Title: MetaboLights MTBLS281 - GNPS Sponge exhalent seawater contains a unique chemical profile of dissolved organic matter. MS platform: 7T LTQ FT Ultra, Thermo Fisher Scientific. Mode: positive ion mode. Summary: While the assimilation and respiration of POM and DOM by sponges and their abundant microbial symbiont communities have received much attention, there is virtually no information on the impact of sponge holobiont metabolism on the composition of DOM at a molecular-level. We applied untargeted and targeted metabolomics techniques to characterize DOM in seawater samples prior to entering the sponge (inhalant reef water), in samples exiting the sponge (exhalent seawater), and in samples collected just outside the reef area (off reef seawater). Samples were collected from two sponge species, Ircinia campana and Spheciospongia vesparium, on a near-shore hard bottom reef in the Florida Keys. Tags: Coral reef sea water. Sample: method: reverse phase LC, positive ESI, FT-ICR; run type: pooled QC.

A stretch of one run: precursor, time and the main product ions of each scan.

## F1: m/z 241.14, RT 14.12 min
96.888	3
111.040	7
167.002	7
177.192	3
181.197	6
192.921	3
195.144	8
196.007	8
198.899	7
200.057	6
205.128	10
213.090	5
223.064	100

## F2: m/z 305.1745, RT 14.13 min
202.896	6
219.112	5
225.077	8
231.231	7
232.913	5
241.290	7
245.225	13
246.064	6
249.084	7
259.178	12
260.251	14
263.017	5
269.045	12
287.046	100

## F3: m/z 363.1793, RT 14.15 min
230.119	16
235.081	6
264.781	7
283.105	10
285.094	11
299.126	6
302.866	10
309.303	9
317.072	21
318.051	8
319.279	9
326.971	21
345.107	100
346.233	6

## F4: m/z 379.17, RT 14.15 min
279.233	9
289.170	11
291.168	7
297.070	11
300.965	11
315.282	5
325.252	6
333.154	6
333.926	21
343.209	16
360.384	10
361.110	100
361.925	23
370.213	6

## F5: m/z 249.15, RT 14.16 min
106.976	3
121.993	5
151.128	5
170.802	5
180.985	3
189.243	12
203.191	19
204.025	5
213.025	6
220.984	15
228.072	5
228.904	4
230.963	100

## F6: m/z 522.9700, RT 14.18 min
159.180	5
192.805	4
315.325	4
460.096	4
461.254	6
476.227	4
478.250	6
479.121	6
481.711	6
486.909	19
504.143	12
505.010	100
506.015	20
513.779	18

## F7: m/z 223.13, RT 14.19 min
98.072	4
131.037	4
139.030	10
151.149	3
163.030	17
164.802	4
177.045	15
179.144	8
181.010	15
188.996	4
195.096	10
205.026	100
206.121	7

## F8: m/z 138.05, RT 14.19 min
94.917	5
96.091	51
97.000	5
110.068	62
120.079	100

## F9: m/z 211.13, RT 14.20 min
146.950	7
168.985	10
175.103	5
193.104	100
193.929	7
196.226	12

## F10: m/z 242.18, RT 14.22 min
119.117	4
152.033	5
154.034	4
182.144	6
184.018	5
186.053	5
196.103	17
196.781	4
199.984	17
206.148	8
211.149	7
214.021	10
224.070	56
225.090	100

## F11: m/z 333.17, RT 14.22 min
247.247	4
271.216	6
279.127	3
286.990	13
296.937	4
303.193	4
314.064	4
315.096	100
316.139	3

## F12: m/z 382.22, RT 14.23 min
213.173	9
244.006	10
256.034	7
300.836	18
314.079	8
319.206	34
320.072	11
336.198	14
337.111	39
338.238	7
346.936	64
363.899	100
364.401	21
365.076	71

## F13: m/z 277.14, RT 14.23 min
135.012	5
161.071	4
163.044	9
202.956	6
213.194	12
214.934	6
217.103	19
231.039	11
233.123	13
234.972	15
249.155	6
258.221	5
259.071	100
260.151	5

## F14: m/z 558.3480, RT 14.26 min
215.001	8
347.153	9
426.092	9
434.864	11
435.474	11
495.084	9
513.079	15
514.319	9
520.889	9
523.133	98
525.905	9
528.149	6
540.091	72
541.128	100

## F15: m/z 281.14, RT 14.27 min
193.163	6
209.183	8
212.001	9
212.970	6
217.202	5
222.998	7
225.242	5
235.131	17
237.060	12
240.014	7
245.198	13
253.089	5
263.078	100
281.143	6

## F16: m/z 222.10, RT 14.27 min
113.121	4
116.130	7
124.028	6
148.040	30
162.087	7
164.184	6
176.105	4
177.001	4
177.956	10
192.977	5
194.224	11
204.121	100
204.925	5
207.152	13

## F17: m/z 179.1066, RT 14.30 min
107.148	5
118.988	49
133.052	5
137.041	100
151.101	6
161.067	58

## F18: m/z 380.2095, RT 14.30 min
115.992	5
119.016	5
190.110	22
234.084	34
252.890	7
276.111	100
294.246	10
296.034	4
303.182	6
335.060	22
338.100	72
345.266	6
362.087	56
362.888	25

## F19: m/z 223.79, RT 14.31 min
93.007	9
109.104	12
132.082	8
152.974	9
163.142	31
164.199	13
164.920	15
177.044	27
177.964	19
181.156	12
182.904	9
194.927	18
205.203	100
206.112	92

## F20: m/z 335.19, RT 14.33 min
233.223	6
241.130	6
253.201	6
259.144	6
260.975	11
271.188	16
279.022	5
289.250	20
290.128	9
293.146	9
299.217	24
307.309	6
317.055	100
318.152	9

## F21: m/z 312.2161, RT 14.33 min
169.116	7
173.082	8
214.155	9
224.982	32
226.164	7
236.867	7
238.280	12
252.158	18
253.267	29
266.988	91
267.994	8
277.964	24
294.099	93
295.090	100

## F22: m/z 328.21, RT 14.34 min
155.115	13
222.040	13
239.098	7
242.049	12
243.786	9
265.020	7
269.247	7
272.248	13
282.098	36
283.053	100
284.151	8
292.233	7
310.182	73
311.137	71

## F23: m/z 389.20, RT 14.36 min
305.298	7
310.913	4
315.223	5
317.232	5
325.045	18
326.354	5
335.286	12
343.209	7
345.223	11
346.233	5
353.262	18
353.984	6
361.027	6
371.145	100

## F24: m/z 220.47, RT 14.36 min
147.148	14
150.920	22
161.121	12
161.924	19
162.904	19
174.050	15
175.102	28
177.980	25
192.142	17
192.979	12
202.030	100
203.061	90
204.070	18
205.119	20

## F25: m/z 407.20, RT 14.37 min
219.259	6
287.074	7
308.804	7
316.387	5
318.956	6
345.004	5
352.799	6
361.048	11
361.792	15
365.770	5
371.105	18
379.313	11
388.070	6
389.013	100

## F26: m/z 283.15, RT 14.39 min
181.061	3
207.082	5
220.939	3
223.094	26
225.088	30
237.102	7
247.281	12
251.173	4
255.281	16
265.049	100
268.145	4

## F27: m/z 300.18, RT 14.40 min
255.204	10
256.210	3
282.133	32
283.096	100

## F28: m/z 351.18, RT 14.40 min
209.185	5
224.031	3
252.943	4
269.047	7
292.317	4
297.272	10
305.138	18
306.085	5
307.314	6
309.347	3
315.239	3
319.069	6
333.055	100
334.163	14

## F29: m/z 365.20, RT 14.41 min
219.125	5
231.193	18
244.913	5
277.074	4
279.103	5
297.015	3
302.905	5
305.295	5
307.186	4
319.123	25
321.236	8
329.054	10
347.093	100
348.050	4

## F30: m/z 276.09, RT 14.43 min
119.110	7
163.082	8
192.199	5
203.163	9
217.125	8
230.219	34
231.046	21
233.153	15
234.172	15
243.946	6
245.166	9
255.133	12
257.311	9
258.072	100
